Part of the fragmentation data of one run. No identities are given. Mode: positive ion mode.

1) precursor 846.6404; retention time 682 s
145.1133 195
261.0553 153
281.0976 117
543.4688 139
604.4542 175
605.4611 102
721.4695 173
735.5111 120
778.5955 120
797.5887 139
802.4372 129
820.5695 120
827.6260 179
843.5547 217
843.5983 126
843.6646 113
844.6173 170
846.6306 999

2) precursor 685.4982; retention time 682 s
151.0201 114
203.0596 82
265.0624 88
277.1497 89
305.1255 78
313.0641 88
355.0433 77
361.2681 84
379.0873 106
385.3417 97
402.3081 73
454.9608 76
567.0209 74
617.5165 999
618.4887 294
618.5334 154
619.5125 102
667.4581 70

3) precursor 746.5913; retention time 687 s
226.9634 89
261.2484 179
281.0876 96
287.1687 89
319.2175 128
337.2327 157
453.2742 107
635.4280 127
659.2711 108
676.5704 128
678.5975 999
679.0247 136
679.6094 617
680.6055 96
743.5083 175
744.4749 127
744.5353 206
746.5979 127

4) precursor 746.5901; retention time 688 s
194.9950 98
285.0735 85
310.2036 83
426.3265 85
466.2289 80
652.5556 73
678.5302 200
678.5942 999
678.7413 88
679.6039 496
680.5334 125
680.5956 144
699.9991 69
700.5776 76
743.5561 85
743.6004 94
744.4833 167
746.5894 72

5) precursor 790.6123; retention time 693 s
164.0307 103
270.0464 109
420.1953 87
507.3487 141
523.5029 86
587.5329 77
653.5104 72
658.5695 187
688.9501 76
719.5682 89
722.5505 71
722.6363 999
723.6257 600
724.6472 133
730.9582 70
759.6081 77
787.5906 200
788.5906 79

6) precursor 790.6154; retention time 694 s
420.2781 155
421.2694 49
421.2935 58
722.6319 999
723.6394 470
724.6467 173

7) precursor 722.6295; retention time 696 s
116.0587 66
201.0758 116
245.2118 82
315.1945 51
339.0187 58
463.2137 67
491.1387 88
556.9877 71
561.4996 104
578.9772 61
608.3868 59
633.8111 50
667.6599 75
681.4449 49
719.5856 450
719.6792 70
720.6094 115
722.6328 999

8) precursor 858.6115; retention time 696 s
118.0891 147
137.1314 103
239.1205 85
283.0090 127
404.2774 114
427.2816 89
459.0150 93
573.2001 75
721.1793 87
722.6179 999
723.5594 120
723.6230 695
724.6148 210
786.5910 80
793.4975 112
854.8448 97
854.9130 119
855.2690 88

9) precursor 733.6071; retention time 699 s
158.9815 165
226.9549 127
293.2072 297
294.1947 107
295.2224 999
296.2311 167
339.1526 143
409.3708 160
437.2077 103
462.2049 127
512.1628 132
529.0130 132
581.3431 167
665.2671 107
674.5698 111
690.6099 102
717.6124 149
731.5947 103

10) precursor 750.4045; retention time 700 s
167.0560 100
353.2397 87
447.0197 88
491.3247 86
686.4175 65
709.3816 999
710.1065 69
710.3837 630
710.9931 74
711.3728 706
712.3847 86
713.3942 77
746.6066 144
747.4922 108
747.6089 137
747.6627 68
748.4741 138
748.6306 113

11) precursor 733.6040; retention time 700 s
124.1251 201
166.0922 136
211.0717 157
222.0375 140
293.2168 375
295.2237 999
330.2701 182
371.2460 184
451.0040 157
554.3771 178
586.2198 163
597.4729 262
698.4863 168
731.0714 163
731.5437 203
731.5978 174
731.6906 170
733.5988 752

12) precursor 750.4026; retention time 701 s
119.9539 69
132.0957 89
161.0210 71
229.1960 81
494.4065 76
653.3206 76
668.9240 58
683.0302 59
709.3630 999
709.7382 93
710.3213 190
710.3834 474
711.3928 559
712.3853 246
713.3743 84
747.6965 72
748.5284 75
748.6489 58

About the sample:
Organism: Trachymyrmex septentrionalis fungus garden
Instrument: maXis
Study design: Fungus gardens of the ant Trachymyrmex septentrionalis were extracted and profiled by LC-MS/MS for metabolomics. Samples are numbered fungus garden extracts with no explicit treatment groups, alongside methanol blanks and standard mixes.
Preparation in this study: Fungus garden extracted with DCM:MeOH 2:1; UPLC on Kinetex 1.7 um C18 column (50x2.1 mm) with maXis Q-TOF (Bruker) ESI MS/MS.
Extract: DCM:MeOH 2:1
Method: C18 UHPLC, maXis Q-TOF ESI
Material: fungus garden
Study: 20180213 NSF FGA metadata MassIVE
